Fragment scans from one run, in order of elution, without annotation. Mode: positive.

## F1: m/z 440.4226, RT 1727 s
mz,norm. int.
422.4831,100
440.4223,70
382.4400,55
423.4174,46
394.4733,11
384.3424,10
421.6936,7
408.4883,5
354.9566,5
398.4059,4

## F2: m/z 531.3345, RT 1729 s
mz,norm. int.
475.2596,100
309.1608,19
441.2550,9
446.3592,9
419.1972,7
443.2307,6
377.3019,5
401.1881,5

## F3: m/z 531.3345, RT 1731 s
mz,norm. int.
475.3541,100
513.4677,25
446.4375,14
473.5023,7
441.3633,6
418.2208,6
471.3933,5
476.1339,4

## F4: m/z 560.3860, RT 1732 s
mz,norm. int.
543.5140,100
542.5776,84
473.3731,34
551.7867,28
541.5445,23
502.4889,23
525.4677,20
500.4913,18
503.4889,14
475.2291,13
550.9481,12
514.4061,8
524.6595,7
515.5206,7
365.2012,6
430.4029,6
531.5112,6
468.4414,6
443.2563,5
501.4887,5
483.4513,5
507.5065,5
535.8129,5
513.5060,5
498.9247,5
499.7973,5
428.3955,4
287.3537,4

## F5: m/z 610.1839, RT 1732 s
mz,norm. int.
355.0694,100
285.0093,27
221.0839,24
299.0614,21
149.0446,16
239.0944,16
281.0508,12
307.1886,12
400.9843,11
415.0357,10
526.3619,9
306.1808,9
418.9946,8
592.4094,5
167.0552,5
344.9759,4

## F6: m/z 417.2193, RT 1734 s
mz,norm. int.
361.2329,100
363.2409,13
375.2111,9
399.3622,9
319.1914,7

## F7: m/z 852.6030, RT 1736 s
mz,norm. int.
227.1331,100
199.1008,58
835.6858,38
834.8269,10
765.6646,5
487.3473,4

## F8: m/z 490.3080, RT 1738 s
mz,norm. int.
472.2775,100
473.4341,44
455.4114,15
432.4269,11
434.3926,10
430.4630,8
433.4544,6
446.4735,6
429.3100,6
481.8046,5
378.3788,5
431.4541,5
444.4209,5
462.5655,5
417.3444,5
402.1683,4
427.3977,4
447.3900,4
393.3544,4

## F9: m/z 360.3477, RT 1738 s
mz,norm. int.
191.1063,100
342.2789,44
192.1095,38
304.0808,13
115.0753,10
111.1156,4

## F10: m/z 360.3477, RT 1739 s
mz,norm. int.
305.1577,100
115.0639,96
342.3497,28
343.3667,25
319.1335,18
307.1770,17
85.1162,14
191.1397,12
263.0962,11
304.2707,10
99.1280,8
113.1043,7
192.1862,6
306.1960,6
127.1321,5

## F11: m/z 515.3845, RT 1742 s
mz,norm. int.
497.4370,100
459.3719,53
498.3913,38
455.3913,13
329.3070,12
473.4480,12
384.9767,11
479.4803,11
369.2023,10
483.5745,9
389.3007,9
269.1461,7
441.3736,6
311.1938,6
403.3579,6
432.8470,6
398.3745,6
457.4379,5
453.3653,5
325.2209,5
472.3163,5
205.2502,4
372.2359,4
253.1856,4
480.5276,4
339.2370,4

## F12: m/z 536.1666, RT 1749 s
mz,norm. int.
299.0616,100
281.0510,57
149.0448,51
415.0361,38
344.9760,24
167.0553,16
359.0282,15
221.0840,9
223.0633,9
341.0176,8
239.0943,5
326.9652,4

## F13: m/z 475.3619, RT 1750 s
mz,norm. int.
419.2245,100
418.2214,29
363.1616,24
362.1588,16
475.3649,8
195.1375,7
196.1404,5

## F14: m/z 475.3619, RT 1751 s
mz,norm. int.
458.3906,100
419.2835,48
418.3137,22
457.3015,11

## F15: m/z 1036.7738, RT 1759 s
mz,norm. int.
133.0857,100
177.1116,18
97.1010,14
117.0904,9
131.0698,9
738.3337,9
701.8164,8
326.9473,7
1016.6644,7
836.2889,6
252.2020,6
572.0900,6
207.2598,5
223.9484,5
376.7711,5
229.9865,5
92.0016,5
239.8250,5
299.2873,5

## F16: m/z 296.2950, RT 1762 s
mz,norm. int.
111.0946,100
278.3180,90
97.1317,90
279.2292,43
83.1115,38
153.1076,38
125.1539,35
212.2315,19
250.2847,17
240.2108,16
198.2244,12
242.0166,11
251.2612,11
260.2470,11
69.0932,10
239.2211,10
167.1839,8
208.1389,8
184.1288,8
164.1420,8
168.1215,7
209.9854,7
264.1665,7
237.1291,7
194.1718,6
213.1745,6
127.1593,6
234.2790,6
238.2119,6
155.1582,6
196.0842,5
222.1298,5
193.2191,5
265.2715,5
218.1657,5
255.1305,5

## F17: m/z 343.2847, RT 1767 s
mz,norm. int.
325.3231,100
231.0970,57
119.0051,19
259.2230,10
287.3167,9
283.3099,8
269.2429,7
307.3604,7
326.2708,5
255.2207,4
299.3717,4

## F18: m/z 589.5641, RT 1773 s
mz,norm. int.
571.6399,100
306.2659,60
502.5104,35
311.3758,28
572.5416,24
531.4868,22
529.5531,18
501.3397,14
533.4106,12
485.5430,10
513.4172,10
553.5604,10
353.2493,7
515.3323,7
487.4701,7
458.5330,7
417.4649,7
499.3210,7
307.2131,6
545.4548,6
471.3747,6
573.5156,6
459.3827,6
329.1924,5
313.1150,5
253.2018,5
503.6650,5
532.5778,5
527.5955,5
473.4298,5
447.3758,5
530.3398,5
559.3654,4
292.1676,4
525.6516,4
415.3859,4

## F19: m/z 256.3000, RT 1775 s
mz,norm. int.
239.1509,100
238.2342,60
214.2525,30
221.2437,20
196.1635,18
210.2095,9
215.1001,8
203.1812,8
184.2095,6
178.0611,5
171.2220,5
166.1947,5
123.0837,4
100.1028,4
170.1433,4

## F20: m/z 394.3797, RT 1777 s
mz,norm. int.
376.3436,100
377.3112,55
362.2669,9
336.3094,8
335.3391,7
358.3778,7
152.1355,7
334.3880,6
352.3876,5
151.1627,5
280.9781,4
191.2126,4
137.1775,4
310.3523,4
205.2042,4
337.3273,4

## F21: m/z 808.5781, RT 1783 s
mz,norm. int.
227.2000,100
199.1687,100
184.0729,15

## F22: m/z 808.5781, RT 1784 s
mz,norm. int.
227.1319,100
199.0861,73
791.6366,62
790.6177,11
749.5918,10
487.4562,6

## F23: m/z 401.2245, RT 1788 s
mz,norm. int.
401.2234,100
345.1611,23
311.2943,10
312.2977,2
289.0986,1
383.3279,1

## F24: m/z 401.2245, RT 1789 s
mz,norm. int.
345.2249,100
383.3947,43
311.3292,34
312.3684,11
346.3338,10
384.3829,7
365.4081,6
271.2404,5
355.3950,5

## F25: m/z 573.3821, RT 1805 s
mz,norm. int.
555.4905,100
202.0643,37
515.4308,36
554.6787,31
556.4590,30
513.4934,27
461.3941,26
512.5041,20
203.2150,19
497.2952,17
485.4304,17
514.4971,17
537.5005,16
441.2996,15
517.3403,14
529.5519,12
311.3127,10
516.3499,10
352.4296,10
220.2006,10
541.6182,9
429.3274,9
456.5005,9
501.3500,9
564.1416,9
481.3705,8
204.1543,8
538.4725,6
499.5610,6
382.1480,6
445.2659,6
329.2668,6
565.0757,6
346.0762,5
443.4450,5
292.2945,5

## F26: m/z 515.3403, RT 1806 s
mz,norm. int.
459.2650,100
441.2549,33
403.2029,22
385.1914,5
497.3178,4

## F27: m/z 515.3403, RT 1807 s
mz,norm. int.
459.3239,100
441.2953,21
497.3846,13

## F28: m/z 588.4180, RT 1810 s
mz,norm. int.
570.4178,100
571.4573,83
132.0960,67
528.4126,33
530.5377,26
532.5545,17
542.6420,14
309.3725,14
553.3389,14
544.4963,13
514.5706,13
458.5017,10
401.4707,10
545.5002,9
358.3051,9
543.6531,9
512.4071,8
399.3501,8
502.7359,8
475.5364,7
291.1658,7
385.4593,7
522.5630,7
575.0994,7
456.7212,7
484.5617,7
494.3984,7
457.4683,7
561.4398,7
424.5154,6
348.3828,6
560.4413,6
572.4128,6
527.2530,6
481.5187,6
277.2808,5

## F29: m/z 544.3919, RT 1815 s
mz,norm. int.
526.4769,100
527.3918,85
457.4011,80
525.6030,26
509.4350,24
484.5584,23
488.4864,20
485.6601,16
468.5109,14
383.4111,13
512.4611,13
497.2837,12
472.7385,11
455.9666,11
483.8293,10
498.4719,10
227.2833,10
508.4967,9
355.4197,9
480.7572,9
487.4707,8
459.3938,8
401.3777,8
432.3693,8
412.3347,8
418.4960,7
500.3067,7
426.4727,7
442.3252,7
431.4913,6
482.8660,6
470.4246,6
309.2322,6
516.6196,6
413.3168,5
410.3595,5

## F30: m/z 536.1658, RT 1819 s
mz,norm. int.
299.0613,100
149.0446,61
281.0507,56
344.9756,31
415.0361,20
167.0551,19
359.0278,15
221.0837,10
223.0631,8
341.0172,7
225.0424,7
326.9651,7
239.0942,7

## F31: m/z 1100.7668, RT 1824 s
mz,norm. int.
227.2037,100
1083.9390,47
359.3311,15
619.6326,7
1082.7411,6
857.4419,5
531.4750,5
601.5969,5
901.6191,4

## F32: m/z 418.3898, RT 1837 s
mz,norm. int.
131.0424,100
400.4556,39
401.2983,29
113.0108,24
362.3666,7
383.2440,7
317.3608,6
358.3485,5
372.3933,5
95.1049,5
109.0373,5
151.1520,4

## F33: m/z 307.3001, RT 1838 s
mz,norm. int.
289.2411,100
205.1782,14
191.1991,7
223.1682,7
219.1736,7
251.1738,6
233.2428,6
177.1738,5
149.1158,5
123.0922,5
97.0849,5
181.1849,5
163.1169,5
151.1624,5
153.1752,5
125.1144,5
290.1470,5
165.1014,4

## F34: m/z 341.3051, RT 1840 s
mz,norm. int.
285.2855,100
267.2542,55
97.0645,19
95.0688,18
109.0893,18
123.0631,16
249.2473,15
111.0934,15
323.3262,14
137.1060,13
81.0828,9
83.1126,8
228.2185,7
151.1020,6
313.3875,5
85.1200,5
165.1400,5
179.2155,4

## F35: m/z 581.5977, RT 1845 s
mz,norm. int.
298.3100,100
227.2001,68
525.1798,43
171.1376,29
283.2630,25
284.2941,22
393.0854,22
255.2304,11
337.0248,10
469.1205,9
199.1697,6
228.2028,6
95.0855,6
133.0856,5
123.0414,5

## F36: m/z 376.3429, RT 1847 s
mz,norm. int.
293.1848,100
358.2498,85
109.1030,73
371.9563,70
244.8707,70
97.0649,66
106.9024,63
108.0089,62
106.8831,55
93.9842,52

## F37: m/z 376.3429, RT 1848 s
mz,norm. int.
376.3429,100
359.3492,44
358.3834,23
341.2949,6
313.3002,4
299.2866,3
264.3147,2
348.1802,2
157.0659,2
293.2741,2
316.2279,2
332.3103,2
317.2620,2
340.1190,2

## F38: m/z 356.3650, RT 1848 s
mz,norm. int.
338.3414,100
295.2991,91
286.0095,20
296.3301,13
285.0087,10
100.0756,10
310.3462,9
282.3149,9
300.1671,7
310.3109,6
287.0060,5
95.0858,4

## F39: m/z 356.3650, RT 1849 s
mz,norm. int.
338.4174,100
295.3499,33
310.3805,18
339.3403,13
296.3287,8
268.1856,5
309.3577,4
311.3134,4

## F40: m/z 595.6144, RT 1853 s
mz,norm. int.
298.3279,100
577.4501,13
537.5041,5

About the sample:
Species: Homo sapiens
Instrument: LTQ Orbitrap Velos
This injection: method: lipidomics LC-MS/MS, HSST3 column, positive mode; material: primary lung fibroblasts; treatment: icMERS-CoV infection; time: 48 h
Project: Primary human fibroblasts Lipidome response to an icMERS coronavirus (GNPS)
